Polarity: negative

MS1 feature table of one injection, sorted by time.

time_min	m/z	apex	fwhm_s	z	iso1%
5.11	190.924	8.1e0	4	-	-
5.12	791.278	2.0e1	4	-	-
5.13	223.067	7.3e1	7	-	-
5.13	591.181	5.6e1	3	-	-
5.14	409.192	7.1e1	3	-	-
5.14	656.119	5.0e1	4	-	-
5.14	731.238	1.3e1	5	-	-
5.14	145.933	1.1e1	16	-	-
5.15	680.130	1.0e1	5	-	-
5.16	619.243	4.1e1	5	1	42
5.16	173.875	1.0e1	5	-	-
5.17	427.103	3.5e1	4	-	-
5.17	117.932	1.5e1	9	-	-
5.17	100.936	1.0e1	6	-	-
5.17	825.313	6.1e0	7	-	-
5.18	561.130	1.3e1	4	-	-
5.18	101.024	1.1e1	4	-	-
5.19	353.109	3.6e1	4	-	-
5.19	401.134	1.5e1	6	-	-
5.19	695.237	1.4e1	2	-	-
5.19	579.352	6.1e0	5	-	-
5.20	537.333	1.8e1	4	-	-
5.20	115.925	1.6e1	6	-	-
5.21	515.144	2.3e1	5	-	-
5.22	533.162	4.9e1	6	-	-
5.22	585.210	6.1e0	4	-	-
5.22	101.942	6.1e0	3	-	-
5.23	183.019	1.5e1	7	-	-
5.23	445.120	8.1e0	4	-	-
5.24	206.978	1.9e1	21	-	-
5.24	792.286	1.5e1	4	-	-
5.26	121.032	3.5e1	4	-	-
5.26	537.340	1.1e1	3	-	-
5.26	118.992	6.1e0	4	-	-
5.27	381.968	1.7e1	3	-	-
5.27	823.282	1.1e1	3	-	-
5.27	449.162	1.0e1	4	-	-
5.28	731.222	1.5e1	5	-	-
5.28	207.034	1.3e1	4	-	-
5.29	731.060	1.3e1	5	-	-
5.29	577.005	3.9e1	4	-	-
5.30	745.312	3.1e1	3	-	-
5.30	562.023	2.5e1	4	-	-
5.30	923.303	2.2e1	6	-	-
5.30	357.126	8.1e0	4	-	-
5.31	753.235	3.9e1	6	1	46
5.31	747.298	1.3e1	5	-	-
5.31	797.274	1.2e1	4	-	-
5.32	223.066	6.6e1	3	-	-
5.32	115.921	1.5e1	5	-	-
5.32	103.924	1.4e1	12	-	-
5.32	633.260	1.3e1	3	-	-
5.33	146.941	1.5e1	8	-	-
5.34	440.172	2.7e1	3	-	-
5.34	875.267	2.4e1	5	-	-
5.34	133.016	1.8e1	14	-	-
5.34	779.303	1.2e1	5	-	-
5.34	471.228	1.1e1	4	-	-
5.34	715.244	9.7e0	4	-	-
5.35	854.311	1.3e1	4	-	-
5.35	530.153	5.3e0	3	-	-
5.36	112.991	1.1e1	15	-	-
5.36	778.292	9.1e0	3	-	-
5.37	757.246	5.0e1	7	-	-
5.38	759.258	5.2e1	7	-	-
5.38	663.264	1.2e1	5	-	-
5.38	924.317	6.8e0	4	-	-
5.38	686.191	5.4e0	5	-	-
5.39	484.076	3.3e1	6	-	-
5.39	760.252	3.0e1	8	-	-
5.39	704.264	2.2e1	7	1	55
5.39	162.988	1.2e1	15	-	-
5.39	134.990	9.7e0	5	-	-
5.40	145.940	8.1e0	5	-	-
5.40	535.316	2.5e1	5	-	-
5.40	118.996	1.0e1	7	-	-
5.41	439.075	1.6e1	4	-	-
5.42	179.111	4.9e1	5	-	-
5.42	385.155	4.9e1	4	-	-
5.42	731.054	1.1e1	5	-	-
5.42	801.213	1.0e1	4	-	-
5.42	655.122	6.1e0	3	-	-
5.43	758.220	1.9e1	7	-	-
5.43	696.111	1.3e1	4	-	-
5.43	100.934	1.2e1	5	-	-
5.43	455.113	1.2e1	7	-	-
5.43	173.876	1.1e1	8	-	-
5.44	223.063	7.1e1	3	-	-
5.44	677.134	5.5e1	4	-	-
5.44	573.168	4.6e1	5	-	-
5.44	729.245	1.2e1	5	-	-
5.44	657.090	1.1e1	6	-	-
5.44	615.234	1.0e1	3	-	-
5.44	786.091	1.0e1	4	-	-
5.44	611.117	1.0e1	5	-	-
5.45	223.067	5.5e1	4	-	-
5.45	174.876	1.0e1	4	-	-
5.45	679.124	1.9e1	4	-	-
5.45	742.039	1.5e1	4	-	-
5.47	409.194	2.7e1	3	-	-
5.49	103.920	1.1e1	4	-	-
5.51	729.293	1.0e1	4	-	-
5.51	827.318	7.1e0	3	-	-
5.51	759.258	3.6e1	7	-	-
5.52	221.121	1.7e1	3	-	-
5.52	125.102	1.5e1	3	-	-
5.53	187.100	3.8e1	3	-	-
5.53	218.869	8.1e0	6	-	-
5.55	431.090	9.1e0	6	-	-
5.56	535.323	4.0e1	3	-	-
5.56	206.976	2.1e1	7	-	-
5.56	114.941	1.0e1	4	-	-
5.56	775.265	7.1e0	2	-	-
5.56	103.924	1.9e1	14	-	-
5.57	758.238	3.4e1	7	-	-
5.57	537.334	1.2e1	5	-	-
5.57	955.345	1.1e1	5	-	-
5.57	112.987	1.0e1	4	-	-
5.57	217.866	8.1e0	5	-	-
5.58	145.933	1.0e1	11	-	-
5.58	101.942	6.4e0	5	-	-
5.59	951.325	1.5e1	3	-	-
5.60	791.304	8.1e0	4	-	-
5.61	759.269	2.0e1	4	-	-
5.61	117.934	1.6e1	4	-	-
5.61	114.945	5.6e0	4	-	-
5.63	469.124	9.1e0	4	-	-
5.63	779.311	6.1e0	5	-	-
5.65	523.355	2.4e1	5	-	-
5.65	162.992	1.8e1	5	-	-
5.65	385.142	1.3e1	4	-	-
5.66	112.990	1.7e1	4	-	-
5.66	100.934	1.5e1	4	-	-
5.66	207.104	1.0e1	4	-	-
5.66	777.135	7.1e0	4	-	-
5.66	619.347	7.0e0	4	-	-
5.67	225.118	6.7e1	4	-	-
5.68	387.165	3.3e1	4	-	-
5.68	577.164	2.4e1	5	-	-
5.68	181.129	2.4e1	6	-	-
5.68	190.931	9.1e0	5	-	-
5.70	178.985	1.5e1	4	-	-
5.71	117.930	1.3e1	5	-	-
5.71	633.269	7.1e0	5	-	-
5.72	427.167	4.2e1	6	-	-
5.72	206.980	2.1e1	7	-	-
5.72	640.085	1.7e1	4	-	-
5.73	173.873	1.2e1	4	-	-
5.73	179.112	1.1e1	7	-	-
5.73	492.104	5.8e1	4	-	-
5.73	663.265	3.7e1	5	-	-
5.73	521.344	2.6e1	4	-	-
5.73	577.157	1.9e1	3	-	-
5.73	162.988	1.4e1	4	-	-
5.74	601.270	4.5e1	6	-	-
5.74	775.313	3.5e1	6	-	-
5.74	647.283	1.9e1	4	-	-
5.74	629.141	1.0e1	3	-	-
5.75	690.098	4.2e1	3	-	-
5.75	708.113	3.6e1	5	-	-
5.75	735.108	2.3e1	3	-	-
5.75	726.084	2.2e1	7	-	-
5.75	183.013	1.6e1	5	-	-
5.76	1236.278	5.5e1	4	-	-
5.76	695.102	3.2e1	4	-	-
5.76	853.036	3.1e1	3	-	-
5.76	635.266	1.3e1	4	-	-
5.76	217.863	7.1e0	6	-	-
5.77	368.118	3.3e1	3	-	-
5.77	808.025	3.1e1	4	-	-
5.77	519.307	1.4e1	4	-	-
5.77	563.173	9.1e0	6	-	-
5.77	208.041	9.0e0	4	-	-
5.78	717.088	3.7e1	3	-	-
5.78	787.252	1.6e1	3	-	-
5.78	763.038	8.1e0	4	-	-
5.78	677.131	3.1e1	12	-	-
5.78	145.938	1.2e1	6	-	-
5.78	678.150	1.1e1	6	-	-
5.78	764.296	9.5e0	6	-	-
5.78	860.222	8.1e0	4	-	-
5.80	779.298	1.7e1	4	-	-
5.80	117.933	1.3e1	9	-	-
5.81	757.218	1.2e1	6	-	-
5.81	680.160	7.1e0	5	-	-
5.82	745.324	1.7e1	4	-	-
5.82	471.197	6.4e0	5	-	-
5.83	162.988	1.5e1	3	-	-
5.83	178.982	1.1e1	5	-	-
5.84	173.879	1.4e1	7	-	-
5.84	146.943	1.9e1	4	-	-
5.84	730.064	1.0e1	4	-	-
5.86	112.990	1.1e1	10	-	-
5.87	803.298	2.0e1	5	-	-
5.87	678.134	1.2e1	4	-	-
5.87	145.933	1.2e1	6	-	-
5.88	206.979	2.6e1	6	-	-
5.88	134.989	1.2e1	5	-	-
5.88	708.127	7.1e0	4	-	-
5.89	464.106	5.2e1	5	-	-
5.89	427.169	3.7e1	5	-	-
5.89	521.086	6.1e0	4	-	-
5.89	644.238	7.5e0	3	-	-
5.90	570.092	1.4e1	5	-	-
5.91	765.387	5.1e0	4	-	-
5.93	851.345	1.7e1	5	-	-
5.94	178.978	1.1e1	8	-	-
5.94	190.933	1.1e1	6	-	-
5.95	521.330	4.6e1	7	-	-
5.95	661.263	4.3e1	5	-	-
5.95	647.252	6.1e0	5	-	-
5.95	146.942	1.5e1	7	-	-
5.95	853.356	8.1e0	4	-	-
5.96	468.033	1.0e1	5	-	-
5.97	430.126	3.2e1	7	-	-
5.97	520.326	2.8e1	5	-	-
5.97	589.267	2.8e1	3	-	-
5.97	960.300	2.1e1	5	-	-
5.97	100.935	1.4e1	8	-	-
5.98	959.282	5.7e1	3	-	-
5.98	521.338	4.8e1	7	-	-
5.98	633.258	4.1e1	5	-	-
5.99	601.264	1.9e1	4	-	-
6.00	645.252	1.6e1	8	-	-
6.00	183.016	1.5e1	6	-	-
6.00	593.031	1.7e1	3	-	-
6.00	621.370	9.1e0	4	-	-
6.01	578.043	5.8e1	4	-	-
6.01	546.082	5.4e1	4	-	-
6.01	532.031	4.8e1	6	-	-
6.01	1009.144	4.4e1	4	-	-
6.01	991.202	3.4e1	4	-	-
6.01	580.028	2.2e1	3	-	-
6.01	999.279	1.8e1	5	-	-
6.02	975.212	7.2e1	4	-	-
6.02	955.243	6.2e1	4	-	-
6.02	977.194	4.4e1	6	-	-
6.02	518.089	4.4e1	2	-	-
6.02	993.198	2.8e1	4	-	-
6.02	152.900	2.8e1	5	-	-
6.02	564.096	2.0e1	4	-	-
6.02	1121.209	8.1e0	4	-	-
6.03	529.025	7.4e1	5	-	-
6.03	998.288	5.3e1	3	-	-
6.03	476.436	4.9e1	3	-	-
6.03	571.036	4.5e1	6	-	-
6.03	573.027	3.6e1	4	-	-
6.03	487.136	3.4e1	4	-	-
6.03	976.201	2.7e1	3	-	-
6.03	645.008	8.7e0	5	-	-
6.04	495.105	7.4e1	6	-	-
6.04	691.958	4.4e1	5	-	-
6.04	341.113	3.6e1	6	-	-
6.04	477.753	2.8e1	4	-	-
6.04	530.036	1.8e1	4	-	-
6.04	223.064	1.0e1	5	-	-
6.04	703.966	8.2e0	4	-	-
6.05	560.069	2.5e1	4	-	-
6.05	226.880	2.4e1	4	-	-
6.05	643.013	2.0e1	4	-	-
6.05	371.122	3.7e1	4	-	-
6.05	631.244	1.3e1	5	-	-
6.05	879.198	1.1e1	3	-	-
6.05	620.001	1.0e1	4	-	-
6.05	493.524	9.1e0	4	-	-
6.11	134.993	1.6e1	6	-	-
6.11	173.873	1.3e1	5	-	-
6.11	162.986	1.0e1	4	-	-
6.12	100.936	1.6e1	4	-	-
6.13	694.234	1.1e1	4	-	-
6.14	563.354	1.3e1	9	-	-
6.15	603.350	8.1e0	4	-	-
6.16	190.937	1.3e1	5	-	-
6.16	145.936	1.2e1	7	-	-
6.16	171.107	1.1e1	9	-	-
6.17	551.177	2.7e1	3	-	-
6.17	442.121	1.9e1	4	-	-
6.17	103.925	1.8e1	9	-	-
6.18	183.017	1.2e1	4	-	-
6.19	144.924	1.4e1	7	-	-
6.22	593.180	3.5e1	6	-	-
6.22	521.333	3.0e1	12	1	27
6.22	499.257	7.1e0	3	-	-
6.22	727.235	6.1e0	4	-	-
6.23	607.364	1.8e1	3	-	-
6.23	173.874	1.5e1	12	-	-
6.23	618.259	8.1e0	5	-	-
6.24	691.105	1.6e1	6	-	-
6.24	190.931	1.3e1	5	-	-
6.24	172.883	5.6e0	7	-	-
6.25	174.885	1.2e1	4	-	-
6.25	134.898	8.3e0	5	-	-
6.25	118.994	8.1e0	8	-	-
6.27	102.952	3.0e1	20	-	-
6.27	103.925	1.5e1	6	-	-
6.27	178.980	1.1e1	12	-	-
6.27	114.940	8.2e0	12	-	-
6.29	523.359	1.1e1	5	-	-
6.30	206.980	2.3e1	4	-	-
6.30	695.061	6.1e0	6	-	-
6.31	162.986	1.9e1	6	-	-
6.31	235.920	6.1e0	3	-	-
6.32	144.930	1.6e1	4	-	-
6.33	661.265	1.4e1	4	-	-
6.33	262.863	1.2e1	3	-	-
6.33	675.275	4.9e1	5	-	-
6.33	631.275	1.7e1	3	-	-
6.33	174.880	9.1e0	4	-	-
6.34	610.078	2.0e1	4	-	-
6.34	114.938	9.1e0	6	-	-
6.35	162.897	7.1e0	4	-	-
6.36	146.941	1.9e1	20	-	-
6.36	691.088	9.5e0	5	-	-
6.38	640.115	6.4e1	7	1	65
6.38	610.068	1.4e1	5	-	-
6.38	135.125	1.3e1	4	-	-
6.38	101.941	8.1e0	4	-	-
6.38	179.112	4.8e1	7	-	-
6.38	438.030	3.0e1	5	-	-
6.38	203.057	7.1e0	3	-	-
6.38	115.001	6.9e0	3	-	-
6.39	543.322	1.0e1	5	-	-
6.39	341.113	9.1e0	6	-	-
6.39	934.271	7.1e0	4	-	-
6.39	112.986	5.5e0	6	-	-
6.40	223.100	2.0e1	4	-	-
6.40	100.937	1.5e1	3	-	-
6.40	133.018	1.0e1	5	-	-
6.40	677.294	7.1e0	4	-	-
6.42	677.128	1.9e1	6	-	-
6.42	183.016	1.5e1	9	-	-
6.42	545.339	1.2e1	5	-	-
6.43	617.264	4.6e1	9	-	-
6.43	135.120	1.1e1	3	-	-
6.43	118.931	5.5e0	5	-	-
6.44	793.295	7.1e0	4	-	-
6.44	190.930	9.1e0	9	-	-
6.45	119.001	1.1e1	3	-	-
6.47	145.933	2.0e1	10	-	-
6.48	100.935	1.7e1	3	-	-
6.48	610.108	1.4e1	3	-	-
6.49	144.926	1.8e1	4	-	-
6.49	623.205	3.5e1	5	-	-
6.49	125.928	7.0e0	4	-	-
6.50	623.196	3.8e1	4	-	-
6.52	657.118	1.3e1	6	-	-
6.53	205.130	9.1e0	4	-	-
6.55	678.139	7.1e0	5	-	-
6.55	178.988	9.8e0	6	-	-
6.56	529.270	9.4e0	6	-	-
6.57	100.933	2.0e1	6	-	-
6.59	603.335	4.5e1	4	1	31
6.59	561.344	1.4e1	5	-	-
6.60	471.194	5.0e1	6	-	-
6.60	183.021	1.5e1	4	-	-
6.60	225.119	1.4e1	5	-	-
6.61	118.925	5.2e0	6	-	-
6.62	102.952	3.7e1	25	-	-
6.62	103.923	1.8e1	9	-	-
6.63	545.340	8.5e0	4	-	-
6.63	122.896	6.1e0	4	-	-
6.64	179.111	1.2e1	7	-	-
6.65	117.934	1.5e1	6	-	-
6.65	178.984	1.2e1	9	-	-
6.66	501.293	1.0e1	6	-	-
6.67	117.931	2.2e1	14	-	-
6.67	114.940	1.2e1	7	-	-
6.69	127.944	7.1e0	4	-	-
6.70	444.144	6.6e1	6	-	-
6.70	545.329	1.0e1	6	-	-
6.70	135.907	9.1e0	3	-	-
6.71	206.976	2.7e1	27	-	-
6.71	115.924	4.0e1	24	-	-
6.72	506.120	3.1e1	7	-	-
6.72	543.331	1.6e1	8	-	-
6.72	605.357	1.5e1	3	-	-
6.72	616.232	6.1e0	3	-	-
6.72	152.905	5.5e0	4	-	-
6.73	183.020	1.3e1	4	-	-
6.73	187.858	7.1e0	8	-	-
6.73	175.884	6.1e0	3	-	-
6.75	744.217	1.1e1	6	-	-
6.75	262.866	9.1e0	5	-	-
6.75	190.878	6.1e0	3	-	-
6.76	173.875	1.8e1	11	-	-
6.76	134.989	1.8e1	10	-	-
6.77	218.873	1.3e1	3	-	-
6.77	174.884	1.1e1	5	-	-
6.77	101.944	9.1e0	5	-	-
6.77	601.268	2.2e1	4	-	-
6.77	103.921	1.7e1	9	-	-
6.77	112.992	7.6e0	5	-	-
6.78	677.258	9.1e0	5	-	-
6.79	115.923	3.2e1	6	-	-
6.79	146.945	1.7e1	6	-	-
6.79	145.935	1.2e1	4	-	-
6.80	146.938	2.0e1	4	-	-
6.80	543.308	1.2e1	4	-	-
6.81	190.930	1.4e1	6	-	-
6.81	135.908	5.1e0	10	-	-
